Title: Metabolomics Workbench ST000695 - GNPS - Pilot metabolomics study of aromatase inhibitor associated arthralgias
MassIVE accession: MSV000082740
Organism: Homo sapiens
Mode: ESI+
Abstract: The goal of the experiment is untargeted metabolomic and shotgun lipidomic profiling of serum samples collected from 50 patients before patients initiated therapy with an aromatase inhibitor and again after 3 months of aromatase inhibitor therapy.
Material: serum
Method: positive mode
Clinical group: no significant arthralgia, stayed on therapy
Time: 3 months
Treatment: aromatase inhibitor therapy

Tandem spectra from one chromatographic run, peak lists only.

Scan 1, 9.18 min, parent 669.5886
59.0621 <10>
195.0412 <5>
279.0979 <5>
591.1702 <3>
624.6756 <4>
651.6580 <11>
669.5968 <100>

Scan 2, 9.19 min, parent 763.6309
59.0634 <15>
184.0720 <67>
185.0728 <10>
195.0327 <2>
264.2705 <13>
278.2880 <3>
282.2753 <11>
292.2990 <6>
310.3116 <4>
628.6256 <17>
646.6214 <14>
646.6509 <100>
664.6464 <10>
664.6943 <7>
745.7315 <7>
761.1573 <7>

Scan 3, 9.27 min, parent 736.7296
109.1030 <4>
155.1391 <4>
179.0024 <6>
237.2127 <4>
431.2757 <7>
437.3618 <52>
439.3765 <94>
449.2952 <5>
449.7440 <4>
463.3806 <20>
465.3769 <8>
465.3978 <28>
480.4753 <4>
491.4102 <66>
493.4251 <33>
519.4388 <100>
521.4485 <10>
521.4641 <7>
547.4709 <89>
549.4856 <14>
575.5073 <33>
603.5103 <15>
701.5753 <22>
718.6949 <7>
719.5923 <10>
719.6201 <14>
719.7261 <5>
736.7241 <16>

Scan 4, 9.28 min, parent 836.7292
184.0726 <5>
243.1993 <1>
253.2226 <1>
265.2482 <1>
491.4030 <2>
517.4126 <1>
521.4468 <2>
521.4693 <3>
523.4705 <7>
535.4246 <1>
537.4479 <44>
549.4816 <23>
563.4654 <20>
565.4829 <10>
577.5149 <10>
591.4977 <19>
597.4826 <2>
619.5190 <3>
653.5966 <1>
776.5756 <5>
776.6025 <1>
777.5792 <1>
801.7141 <1>
819.6301 <1>
819.6935 <6>
819.7630 <2>
834.0386 <2>
836.7255 <100>

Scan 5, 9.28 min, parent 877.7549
59.0623 <3>
184.0728 <4>
185.0773 <1>
195.0329 <1>
196.0329 <1>
217.0165 <7>
218.0205 <4>
248.2133 <1>
537.4724 <3>
575.4789 <3>
577.5142 <5>
578.4944 <1>
578.5325 <8>
602.5295 <2>
603.5275 <4>
604.5369 <2>
640.6374 <7>
681.6177 <6>
682.6010 <4>
682.6296 <1>
683.6341 <11>
683.6501 <2>
789.4844 <3>
800.5590 <3>
817.5737 <5>
818.5890 <3>
842.7091 <2>
877.7574 <100>

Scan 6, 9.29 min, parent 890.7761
232.9891 <5>
261.2255 <2>
339.2904 <2>
499.4423 <1>
573.4875 <27>
574.4763 <1>
575.4998 <16>
577.5063 <2>
577.5283 <4>
587.5078 <1>
589.4818 <3>
590.4827 <9>
591.4876 <12>
592.4966 <9>
593.5017 <11>
599.5032 <14>
601.5189 <19>
602.5241 <9>
603.5256 <20>
617.5067 <2>
618.5156 <2>
619.5015 <1>
619.5255 <2>
696.5869 <5>
837.7476 <2>
855.7403 <82>
873.7488 <7>
890.7727 <100>

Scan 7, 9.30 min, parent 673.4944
358.3415 <23>
369.3499 <4>
370.3473 <5>
371.3601 <3>
479.3194 <5>
638.6122 <100>
638.8259 <2>
656.6359 <4>

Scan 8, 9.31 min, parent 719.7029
59.0631 <100>
60.0637 <40>
62.0626 <6>
184.0750 <14>
281.2910 <12>
640.6099 <18>
640.6254 <96>
641.6257 <79>
684.6454 <83>

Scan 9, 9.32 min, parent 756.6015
100.1140 <1>
184.0717 <4>
337.2416 <19>
355.2511 <3>
397.2826 <1>
397.3037 <3>
483.3555 <1>
636.5333 <2>
652.5629 <1>
696.5838 <33>
714.5690 <2>
756.6022 <100>

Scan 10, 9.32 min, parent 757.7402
55.0576 <1>
83.0873 <3>
100.1130 <33>
184.0759 <2>
185.0738 <1>
337.2437 <13>
338.2400 <5>
338.2545 <3>
338.2722 <3>
355.2556 <2>
356.2549 <3>
398.2958 <2>
696.5904 <2>
697.5852 <34>
715.5739 <1>
739.6069 <2>
755.1829 <1>
757.7427 <100>

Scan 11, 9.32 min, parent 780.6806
184.0733 <6>
209.0135 <3>
221.0542 <7>
360.3556 <3>
458.2938 <4>
474.3228 <4>
481.3686 <6>
482.2840 <4>
549.4904 <28>
551.5032 <15>
551.5327 <5>
577.5153 <84>
577.8635 <2>
597.4572 <2>
597.4959 <22>
640.6287 <59>
641.6213 <13>
698.6012 <21>
718.5436 <7>
718.6001 <4>
721.4569 <11>
721.4854 <9>
727.6019 <4>
745.6175 <46>
762.5436 <5>
763.6255 <5>
763.6482 <2>
780.6725 <100>

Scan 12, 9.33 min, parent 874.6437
184.0751 <1>
195.0364 <2>
217.0177 <45>
218.0189 <1>
575.4571 <1>
575.4932 <4>
577.4875 <3>
589.4845 <1>
601.5174 <3>
678.4469 <2>
680.6210 <100>
814.5277 <1>
874.6459 <98>

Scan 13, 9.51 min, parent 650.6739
264.2706 <5>
268.2968 <2>
282.2758 <3>
282.3132 <16>
296.3329 <1>
300.3301 <7>
368.3888 <8>
369.3599 <2>
456.3499 <2>
597.6201 <1>
632.6248 <8>
632.6644 <25>
650.6795 <100>

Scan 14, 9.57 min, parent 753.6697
59.0631 <12>
361.2759 <2>
429.3904 <2>
454.3769 <2>
482.4253 <7>
496.4385 <5>
535.4861 <1>
536.4687 <3>
753.6612 <100>

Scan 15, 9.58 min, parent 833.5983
59.0610 <1>
100.1082 <1>
116.9709 <1>
152.9936 <1>
184.0723 <11>
195.0352 <39>
196.0460 <1>
355.0540 <1>
517.4143 <2>
519.4500 <3>
522.4509 <8>
546.4514 <1>
548.4683 <2>
550.4877 <4>
576.5031 <1>
577.3403 <2>
601.5125 <2>
602.5150 <2>
603.5391 <4>
604.5399 <10>
650.5244 <5>
661.4847 <1>
774.5530 <3>
774.5786 <4>
775.6140 <3>
830.9092 <3>
833.5928 <100>

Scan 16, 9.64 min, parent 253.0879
59.0631 <48>
88.9376 <3>
114.9524 <2>
116.9684 <69>
134.9787 <6>
152.9891 <2>
195.0362 <100>
236.1698 <1>
253.0890 <11>

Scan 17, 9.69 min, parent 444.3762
59.0617 <45>
121.0707 <2>
129.0534 <6>
133.0979 <3>
135.1179 <1>
151.0968 <1>
185.1140 <2>
185.1194 <7>
185.1351 <3>
195.0350 <13>
203.1329 <1>
217.0091 <2>
239.2375 <2>
250.1790 <20>
315.1778 <1>
315.1883 <4>
347.3117 <7>
384.2007 <4>
399.2419 <4>
409.3855 <7>
414.2866 <4>
427.3062 <17>
427.3262 <26>
427.3744 <4>
427.3902 <8>
444.3735 <100>

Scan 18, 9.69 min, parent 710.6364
195.0394 <1>
241.2026 <2>
281.2518 <1>
297.2565 <1>
369.3521 <6>
370.3484 <2>
395.3666 <8>
411.3532 <2>
413.3752 <17>
439.4070 <1>
465.3872 <3>
563.5002 <2>
577.5135 <2>
657.4271 <1>
665.7019 <2>
669.2343 <16>
675.4216 <2>
675.4427 <1>
675.4568 <5>
675.6267 <7>
692.6482 <2>
692.6811 <2>
692.7072 <1>
693.4568 <2>
693.5321 <1>
693.6046 <2>
708.3660 <1>
710.6414 <100>

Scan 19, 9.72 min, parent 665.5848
59.0616 <7>
149.1327 <4>
195.0424 <17>
277.1392 <15>
297.2385 <16>
369.3482 <100>
497.2642 <7>
607.5972 <8>
630.4023 <23>
630.4820 <31>
647.6857 <97>
648.5229 <16>
665.5920 <75>

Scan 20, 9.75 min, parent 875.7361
59.0610 <2>
184.0726 <4>
195.0339 <1>
562.4979 <3>
572.4741 <2>
573.4368 <2>
574.4918 <1>
575.5002 <1>
576.4893 <2>
577.5074 <1>
577.5471 <1>
578.5294 <5>
601.5037 <1>
601.5331 <2>
602.5253 <7>
619.5179 <1>
703.5284 <1>
703.5621 <3>
816.5856 <1>
817.6729 <2>
871.6825 <4>
875.7348 <100>

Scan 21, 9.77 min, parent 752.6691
265.2483 <4>
384.3820 <3>
451.3773 <2>
453.3925 <20>
467.3999 <3>
467.4283 <2>
479.4083 <24>
481.4220 <14>
493.4234 <16>
495.4396 <11>
507.4187 <3>
507.4370 <13>
509.4490 <11>
521.4533 <10>
535.4704 <13>
537.4827 <8>
549.4813 <5>
551.4983 <4>
563.4908 <3>
563.5145 <4>
565.5170 <3>
577.4931 <2>
577.5228 <10>
716.7254 <5>
734.7150 <7>
734.7393 <21>
734.7817 <2>
752.6698 <100>

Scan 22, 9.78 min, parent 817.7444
243.2090 <4>
261.2204 <6>
339.2892 <4>
517.4225 <20>
518.4249 <35>
519.4386 <55>
520.4419 <100>
521.4541 <44>
522.4565 <71>
543.4388 <8>
544.4400 <14>
545.4557 <27>
546.4576 <50>
547.4683 <8>
548.4725 <20>
571.4726 <13>
572.4722 <30>
573.4852 <18>
574.4885 <46>
575.5012 <4>
576.5035 <9>
599.4995 <19>
600.5050 <54>
601.5170 <12>
602.5206 <38>
759.5700 <6>
782.6732 <9>
800.6791 <65>

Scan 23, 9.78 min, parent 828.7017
184.0754 <3>
236.2357 <2>
264.2706 <5>
467.3701 <2>
507.4366 <6>
509.4504 <4>
529.4199 <3>
530.5312 <4>
531.4415 <4>
533.4584 <4>
546.5230 <2>
557.4575 <5>
559.4593 <2>
561.4841 <6>
569.4501 <3>
571.4595 <3>
573.4802 <10>
585.4976 <2>
587.5108 <2>
599.5024 <3>
601.5077 <2>
645.4958 <4>
769.4594 <2>
770.5921 <2>
810.7684 <28>
811.6819 <8>
821.6696 <4>
828.6951 <100>

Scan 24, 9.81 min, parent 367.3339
55.0555 <2>
59.0642 <1>
79.0586 <1>
95.0865 <2>
100.0793 <1>
109.1210 <3>
117.0669 <6>
123.1192 <2>
133.1036 <5>
135.1196 <1>
143.0878 <4>
145.0972 <5>
145.1036 <3>
157.0997 <2>
159.0738 <2>
159.1173 <11>
175.1451 <4>
185.1285 <2>
195.0385 <10>
213.1594 <4>
221.1494 <2>
247.2373 <3>
255.2118 <1>
263.0263 <5>
314.1907 <2>
350.2160 <10>
367.3368 <100>

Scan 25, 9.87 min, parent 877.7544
59.0628 <2>
184.0722 <1>
195.0381 <1>
521.4174 <1>
563.5004 <1>
564.5103 <1>
565.5015 <3>
565.5125 <4>
566.5129 <1>
577.5204 <4>
578.5087 <2>
594.4531 <3>
595.4738 <1>
601.5126 <2>
603.5444 <3>
604.5148 <1>
604.5410 <3>
622.4847 <1>
771.6234 <6>
771.6589 <2>
771.6959 <1>
792.5870 <1>
795.6375 <2>
860.7084 <3>
860.7933 <1>
871.8721 <2>
874.6827 <17>
877.7501 <100>

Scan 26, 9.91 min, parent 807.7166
59.0632 <10>
184.0742 <3>
493.4251 <1>
495.4386 <1>
509.4551 <1>
510.4605 <1>
519.4459 <1>
521.4529 <1>
533.4559 <1>
535.4717 <1>
536.4785 <1>
547.4717 <2>
549.4781 <1>
575.5042 <1>
748.4865 <1>
748.5500 <1>
789.7820 <1>
807.7156 <100>

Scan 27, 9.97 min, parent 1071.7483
116.9669 <6>
134.9787 <2>
195.0347 <100>
195.0577 <2>
824.6954 <2>
844.7360 <5>
849.6829 <3>
873.6871 <3>
876.7392 <1>
877.6931 <2>
877.7325 <2>
888.8178 <2>
888.8336 <3>
1068.4376 <2>
1071.7523 <99>

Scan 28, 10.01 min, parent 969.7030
116.9706 <5>
195.0356 <87>
269.2243 <6>
293.2268 <4>
547.4680 <4>
573.4837 <16>
622.4879 <12>
623.4952 <36>
623.5344 <8>
624.5063 <100>
648.5043 <20>
649.4923 <5>
695.4892 <7>
695.5082 <8>
696.4949 <12>
819.7142 <4>
823.6831 <16>
824.6907 <5>
849.6849 <12>
887.6548 <15>
887.6942 <15>
909.7106 <10>
925.6788 <5>
952.7404 <22>
966.6680 <6>

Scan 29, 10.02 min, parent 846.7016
261.2191 <2>
262.2248 <2>
263.2341 <3>
264.2400 <3>
339.2823 <1>
545.4564 <6>
546.4579 <20>
547.4670 <50>
548.4744 <94>
549.4779 <100>
550.4894 <21>
551.4919 <21>
571.4722 <2>
572.4741 <11>
573.4808 <21>
574.4899 <35>
575.4929 <42>
576.5040 <6>
577.5080 <8>
599.5023 <11>
600.5056 <45>
601.5095 <67>
602.5190 <11>
603.5217 <16>
811.7048 <8>
828.7180 <2>
829.7161 <61>
844.0234 <4>

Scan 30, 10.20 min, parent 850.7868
547.4719 <4>
548.4727 <21>
549.4771 <51>
550.4824 <86>
551.4880 <100>
552.4937 <80>
553.4976 <47>
574.4901 <8>
575.4942 <31>
576.4971 <56>
577.5059 <65>
578.5090 <48>
579.5113 <33>
602.5199 <11>
603.5208 <37>
604.5260 <54>
605.5304 <42>
799.6208 <5>
815.6559 <8>
815.7327 <5>
833.7328 <24>

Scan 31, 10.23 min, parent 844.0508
184.0687 <47>
184.0748 <8>
191.1773 <26>
233.1876 <38>
523.4827 <100>
544.5421 <44>
547.4706 <15>
573.4988 <60>
601.5153 <46>
786.6063 <18>
786.6360 <70>
826.8412 <18>
827.7424 <18>

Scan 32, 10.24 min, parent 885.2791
264.2689 <4>
339.2917 <2>
563.5042 <4>
579.8151 <4>
580.8268 <45>
581.8347 <21>
582.8383 <3>
585.4843 <4>
586.5864 <3>
587.5008 <13>
588.5074 <6>
589.5158 <9>
590.5180 <4>
597.4827 <3>
598.4904 <3>
599.5005 <6>
600.5082 <4>
603.5355 <2>
611.8757 <2>
612.8868 <24>
613.8859 <9>
625.5175 <2>
866.8272 <12>
867.7404 <5>
867.8176 <4>
867.8477 <2>
868.7455 <2>
885.2869 <100>

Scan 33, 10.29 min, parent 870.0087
107.0500 <14>
184.0728 <18>
233.1897 <65>
265.2703 <31>
549.4896 <76>
563.5046 <11>
570.4542 <14>
570.5573 <19>
571.4674 <74>
572.5682 <41>
573.4821 <49>
575.5043 <60>
576.5175 <11>
588.5759 <36>
589.5933 <11>
595.5126 <11>
596.5911 <14>
597.4917 <13>
598.5784 <14>
599.4962 <57>
599.5156 <35>
601.5233 <30>
602.5281 <14>
603.5303 <100>
811.5982 <45>
811.6622 <13>
852.7056 <30>
853.7280 <51>

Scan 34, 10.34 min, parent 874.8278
261.2203 <3>
262.2237 <3>
263.2348 <4>
264.2398 <3>
313.2719 <4>
314.2758 <3>
338.2758 <2>
339.2861 <4>
340.2919 <4>
550.4891 <3>
551.4937 <3>
573.4858 <13>
574.4890 <42>
575.4960 <71>
576.5044 <86>
577.5085 <100>
578.5195 <33>
579.5230 <36>
599.5006 <13>
600.5048 <53>
601.5091 <75>
602.5200 <30>
603.5233 <39>
604.5339 <5>
605.5388 <6>
839.7348 <8>
857.7473 <58>
871.9630 <4>

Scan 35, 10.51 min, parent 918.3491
611.8972 <3>
612.8863 <23>
613.8904 <100>
614.8979 <22>
615.8982 <1>
915.3981 <2>
918.3494 <76>

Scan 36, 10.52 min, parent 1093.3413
116.9661 <4>
134.9799 <2>
184.0707 <1>
195.0343 <84>
196.0415 <3>
237.0808 <20>
943.7621 <1>
997.8024 <1>
998.7789 <3>
998.8168 <1>
1027.8280 <4>
1027.8862 <2>
1028.8577 <7>
1057.8545 <1>
1057.8849 <3>
1058.9036 <5>
1093.3392 <100>

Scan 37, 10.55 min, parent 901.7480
245.2262 <2>
263.2374 <4>
264.2409 <2>
265.2530 <4>
266.2559 <2>
289.2536 <1>
337.2743 <2>
338.2766 <1>
339.2899 <7>
340.2933 <4>
575.5029 <3>
576.5057 <5>
577.5185 <9>
578.5222 <15>
599.5030 <9>
600.5066 <18>
601.5173 <78>
602.5202 <100>
603.5334 <57>
604.5357 <78>
605.5499 <3>
606.5515 <7>
627.5338 <7>
628.5375 <16>
630.5521 <2>
866.7656 <8>
884.7770 <47>
898.9037 <6>

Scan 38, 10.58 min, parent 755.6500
59.0634 <20>
123.1175 <3>
149.1351 <5>
215.1814 <6>
231.2171 <4>
243.2178 <3>
245.2485 <8>
259.2386 <16>
287.2712 <7>
369.3496 <100>

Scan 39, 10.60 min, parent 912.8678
262.2520 <4>
264.2689 <19>
282.2783 <3>
287.2383 <4>
339.2918 <2>
544.5052 <7>
565.5244 <4>
589.5156 <4>
591.5357 <28>
599.4946 <3>
608.8566 <7>
609.8643 <7>
610.8710 <6>
611.5066 <3>
611.8715 <4>
612.6114 <4>
613.5169 <11>
614.6205 <19>
615.5345 <9>
617.5534 <3>
625.5134 <8>
627.5320 <3>
630.6130 <25>
632.6328 <100>
639.5338 <4>
894.8619 <54>
895.7776 <9>
912.8746 <28>

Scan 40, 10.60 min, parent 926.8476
203.1789 <2>
265.2537 <2>
271.2426 <3>
287.2374 <2>
289.2527 <5>
297.2579 <3>
313.2730 <3>
315.2682 <7>
339.2885 <11>
341.3049 <2>
575.5018 <3>
577.5181 <50>
579.5325 <3>
599.5015 <3>
601.5176 <15>
603.5339 <74>
605.5480 <20>
625.5171 <17>
627.5336 <100>
629.5480 <22>
631.5626 <3>
653.5493 <47>
891.7755 <7>
908.8750 <3>
909.7885 <58>
923.8400 <4>

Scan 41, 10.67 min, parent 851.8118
239.2381 <1>
313.2730 <1>
549.4830 <3>
550.4891 <5>
551.5017 <39>
552.5049 <68>
577.5176 <54>
578.5203 <100>
579.5328 <1>
580.5339 <3>
605.5466 <1>
606.5510 <4>
834.7622 <2>
849.0497 <1>

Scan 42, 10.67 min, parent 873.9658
252.2645 <12>
263.2374 <8>
264.2321 <6>
339.2925 <6>
551.4979 <39>
552.5068 <64>
573.4880 <9>
574.4735 <23>
574.4981 <13>
574.5167 <8>
574.5848 <87>
575.5023 <87>
576.4930 <25>
576.5118 <47>
576.6091 <15>
577.5169 <93>
578.5211 <100>
594.6297 <9>
599.4859 <18>
600.5059 <69>
601.5198 <53>
602.5197 <28>
602.6140 <9>
603.5249 <13>
838.7542 <5>
856.7172 <20>
856.7366 <17>
856.8506 <43>

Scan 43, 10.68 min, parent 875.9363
265.2533 <1>
339.2899 <2>
575.5004 <14>
576.5035 <19>
577.5161 <100>
578.5200 <19>
579.5343 <3>
601.5176 <7>
602.5178 <19>
603.5300 <53>
604.5351 <5>
858.7557 <3>
859.7834 <1>

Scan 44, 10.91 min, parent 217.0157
55.0575 <25>
59.0631 <6>
83.0498 <21>
98.9769 <23>
101.0768 <5>
111.0476 <54>
113.0626 <11>
115.9632 <22>
133.9750 <50>
135.0038 <12>
143.0914 <12>
143.9749 <18>
155.0702 <90>
155.0942 <9>
157.0182 <9>
157.9750 <16>
158.0163 <28>
171.0825 <7>
173.0822 <95>
175.9867 <100>
199.0969 <23>

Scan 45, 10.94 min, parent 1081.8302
116.9669 <4>
134.9760 <3>
184.0754 <3>
195.0362 <89>
579.5154 <1>
866.8026 <3>
867.8188 <1>
887.7281 <1>
887.7567 <7>
1021.9749 <2>
1064.0150 <2>
1081.8224 <100>

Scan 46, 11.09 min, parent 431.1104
116.9682 <13>
134.9783 <3>
152.9881 <2>
195.0359 <63>
237.0827 <100>
431.1133 <10>

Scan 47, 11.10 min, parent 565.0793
116.9676 <2>
195.0358 <23>
237.0840 <1>
268.9489 <2>
310.9973 <5>
329.0059 <14>
353.0435 <2>
371.0534 <100>
565.0795 <9>

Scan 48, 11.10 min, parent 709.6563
59.0626 <48>
195.0341 <12>
369.3448 <2>
370.3472 <3>
411.4087 <1>
464.3743 <3>
637.4047 <6>
664.4467 <5>
668.2447 <3>
691.4565 <3>
691.7089 <15>
709.6580 <100>

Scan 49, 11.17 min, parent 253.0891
59.0631 <40>
88.9378 <2>
114.9514 <2>
116.9679 <66>
134.9784 <6>
152.9888 <2>
195.0358 <100>
253.0884 <10>

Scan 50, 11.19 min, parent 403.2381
111.0086 <19>
129.0181 <75>
139.0014 <34>
157.0117 <39>
167.0065 <17>
185.0808 <100>
213.0733 <31>
217.0158 <18>
217.0321 <22>
228.1987 <21>
237.0899 <15>
239.0012 <37>
244.1910 <25>
259.1534 <59>
269.1335 <13>
273.0992 <19>
282.9208 <27>
284.2663 <19>
320.9970 <21>
329.1561 <58>
342.9403 <17>
342.9571 <24>
343.1236 <14>
343.2149 <32>
345.2051 <18>
361.2258 <44>
368.2354 <15>
386.2935 <19>

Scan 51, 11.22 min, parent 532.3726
116.9677 <11>
134.9800 <2>
143.0167 <3>
152.9922 <2>
195.0350 <100>
195.0646 <1>
196.0374 <3>
233.1924 <2>
237.0832 <4>
238.0856 <4>
277.2118 <1>
329.2198 <5>
338.1914 <2>
408.1760 <2>
428.1896 <1>
428.2072 <1>
435.3612 <3>
452.3916 <3>
472.0656 <1>
472.1982 <1>
474.3359 <2>
497.3308 <1>
515.2452 <2>
515.3477 <6>
515.4058 <11>
532.3727 <16>
